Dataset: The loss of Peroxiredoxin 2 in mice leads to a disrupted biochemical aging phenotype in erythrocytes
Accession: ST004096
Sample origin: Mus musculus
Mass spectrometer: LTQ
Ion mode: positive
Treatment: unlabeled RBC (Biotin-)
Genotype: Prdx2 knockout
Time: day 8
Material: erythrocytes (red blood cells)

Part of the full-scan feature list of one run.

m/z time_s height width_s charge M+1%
579.4 352 2.3e4 2 - -
510.3 352 2.0e4 3 1 54
337.0 352 1.8e4 3 - -
466.4 352 1.1e4 4 - -
237.2 352 9.0e3 12 - -
580.1 352 7.1e3 3 - -
244.1 353 9.4e3 9 - -
912.4 353 8.4e3 2 - -
404.4 353 7.7e3 11 - -
816.1 353 3.4e4 4 - -
557.5 353 1.6e4 2 - -
449.3 353 1.3e4 4 - -
422.2 353 1.2e4 4 - -
535.8 353 1.2e4 4 - -
233.2 353 8.7e3 6 - -
926.6 354 3.5e4 4 1 59
930.1 354 6.6e3 7 - -
406.6 354 5.2e4 2 - -
804.0 354 4.4e4 2 1 36
405.4 354 2.2e4 2 - -
911.5 354 1.7e4 4 - -
503.4 354 1.2e4 7 - -
476.4 354 1.1e4 4 - -
310.3 355 9.6e3 5 - -
388.1 355 4.9e4 2 - -
164.1 355 1.3e4 5 - -
476.1 355 1.3e4 2 - -
283.1 355 1.1e4 4 - -
956.7 355 9.2e3 4 - -
131.2 355 7.1e3 4 - -
387.4 356 2.4e4 2 - -
896.8 356 1.9e4 4 - -
772.2 356 1.3e4 3 - -
288.1 356 1.2e4 4 - -
778.5 356 1.0e4 7 - -
133.1 356 9.9e3 5 - -
366.5 356 8.8e3 4 - -
806.0 356 8.5e3 3 - -
249.2 356 7.3e3 3 - -
374.3 356 7.0e3 1 - -
175.1 356 1.6e4 6 - -
861.5 356 9.2e3 9 - -
773.5 356 8.9e3 3 - -
514.4 356 7.1e3 2 - -
220.2 356 7.1e3 5 - -
253.2 356 6.8e3 7 - -
816.5 356 4.6e4 7 1 61
940.8 356 1.5e4 3 - -
301.2 356 1.4e4 2 - -
155.1 356 1.3e4 6 - -
421.3 356 1.2e4 2 - -
211.1 356 1.1e4 4 - -
643.4 356 8.4e3 5 - -
865.9 356 7.9e3 5 - -
127.2 356 7.0e3 4 - -
195.1 357 2.1e4 3 - -
367.4 357 1.7e4 7 - -
425.5 357 1.4e4 4 - -
251.2 357 1.2e4 3 - -
315.3 357 9.5e3 3 - -
435.2 357 8.4e3 2 - -
118.2 357 8.2e3 7 - -
432.2 357 8.1e3 3 - -
929.1 357 8.1e3 3 - -
216.2 357 8.1e3 3 - -
365.3 357 6.7e3 4 - -
727.6 357 1.7e4 3 - -
307.2 357 1.5e4 4 - -
771.6 357 1.1e4 2 - -
219.2 357 9.0e3 3 - -
434.3 357 8.3e3 4 - -
380.2 357 7.3e3 2 - -
379.3 357 6.7e3 3 - -
820.8 358 2.3e4 3 - -
925.8 358 2.3e4 2 - -
420.2 358 2.2e4 3 - -
819.8 358 1.9e4 3 - -
772.7 358 1.6e4 3 - -
299.2 358 1.5e4 5 - -
774.6 358 1.1e4 3 - -
190.2 358 1.1e4 4 - -
308.1 358 1.0e4 3 - -
437.2 358 1.0e4 4 1 36
298.3 358 1.0e4 3 - -
261.2 358 1.0e4 2 - -
839.9 358 9.8e3 4 - -
331.2 358 8.8e3 4 - -
370.3 358 8.7e3 4 - -
871.9 358 7.6e3 2 - -
360.4 358 4.3e4 3 - -
234.1 358 2.2e4 4 - -
765.6 358 1.9e4 3 - -
179.3 358 1.3e4 2 - -
868.5 358 1.0e4 2 - -
700.4 358 8.9e3 3 - -
348.1 358 7.9e3 3 - -
844.5 358 7.6e3 3 - -
478.3 358 7.4e3 4 - -
267.2 358 7.0e3 6 - -
338.4 358 4.6e4 2 1 31
820.4 358 3.4e4 5 - -
984.5 358 1.7e4 3 - -
441.2 358 1.6e4 2 - -
377.4 358 1.3e4 4 - -
295.1 358 1.2e4 2 - -
124.1 358 1.1e4 4 - -
664.4 358 8.1e3 5 - -
520.4 358 7.2e3 2 - -
928.1 358 6.8e3 4 - -
835.5 359 5.2e4 3 1 46
427.3 359 2.7e4 2 - -
731.7 359 2.5e4 2 - -
662.4 359 1.9e4 2 1 55
818.6 359 1.3e4 4 - -
846.4 359 1.2e4 1 - -
231.2 359 1.2e4 2 - -
337.3 359 1.1e4 5 - -
886.8 359 9.1e3 4 - -
707.6 359 8.2e3 3 - -
728.6 359 6.5e3 3 - -
456.1 359 6.0e4 3 - -
825.0 359 4.7e4 4 - -
716.3 359 2.4e4 5 - -
468.2 359 1.9e4 3 - -
525.0 359 1.4e4 3 - -
508.4 359 1.1e4 4 - -
533.3 359 1.0e4 2 - -
496.1 360 6.2e4 4 - -
748.4 360 4.2e4 4 - -
744.5 360 4.1e4 2 - -
799.5 360 3.6e4 4 - -
819.1 360 3.1e4 3 - -
527.9 360 3.0e4 3 1 38
768.6 360 2.4e4 5 - -
428.1 360 2.1e4 2 - -
510.8 360 1.7e4 3 - -
649.2 360 1.6e4 3 - -
750.4 360 1.3e4 4 - -
593.4 360 1.3e4 3 - -
823.5 360 1.1e4 2 - -
430.1 360 7.2e3 5 - -
796.5 360 5.9e4 6 1 77
495.7 360 5.5e4 4 - -
400.4 360 5.0e4 3 - -
794.4 360 4.2e4 4 1 51
706.5 360 3.5e4 3 - -
832.2 360 3.0e4 3 - -
795.2 360 2.8e4 4 - -
494.6 360 2.5e4 3 - -
731.4 360 2.5e4 2 - -
635.5 360 2.0e4 3 - -
529.4 360 1.7e4 3 - -
833.8 360 1.6e4 4 - -
908.2 360 1.5e4 2 - -
623.3 360 1.2e4 3 - -
550.9 360 1.2e4 2 - -
849.3 360 1.2e4 4 - -
305.5 360 7.8e3 3 - -
904.0 360 7.0e3 5 - -
495.2 361 5.3e4 2 - -
856.1 361 4.4e4 3 1 79
621.3 361 3.6e4 3 - -
620.2 361 1.6e4 3 - -
954.4 361 1.5e4 5 - -
612.0 361 1.4e4 2 - -
526.5 361 1.4e4 5 - -
601.3 361 1.3e4 3 - -
443.3 361 1.3e4 4 - -
673.0 361 1.3e4 4 - -
645.9 361 1.2e4 5 - -
547.4 361 1.1e4 5 - -
505.3 361 9.3e3 4 - -
878.8 361 9.1e3 3 - -
609.5 361 6.6e3 3 - -
524.0 361 5.7e4 3 - -
440.2 361 3.7e4 5 - -
240.2 361 2.6e4 2 - -
782.6 361 2.5e4 1 - -
524.6 361 1.9e4 4 - -
718.5 361 1.8e4 7 - -
479.7 361 1.5e4 4 - -
652.6 361 1.4e4 3 - -
181.4 361 1.4e4 2 - -
987.4 361 1.2e4 2 - -
632.1 361 1.0e4 4 - -
720.3 361 9.2e3 3 - -
730.3 361 2.9e4 5 - -
470.0 361 2.2e4 2 - -
459.2 361 2.0e4 4 - -
743.3 361 1.5e4 3 - -
682.5 361 1.5e4 5 - -
845.7 361 1.4e4 4 - -
507.3 361 1.3e4 4 - -
509.6 362 9.8e3 3 - -
830.2 362 4.0e4 5 - -
364.4 362 2.9e4 4 - -
773.5 362 1.7e4 2 - -
365.4 362 1.5e4 4 - -
517.6 362 1.4e4 4 - -
716.3 362 9.3e3 3 - -
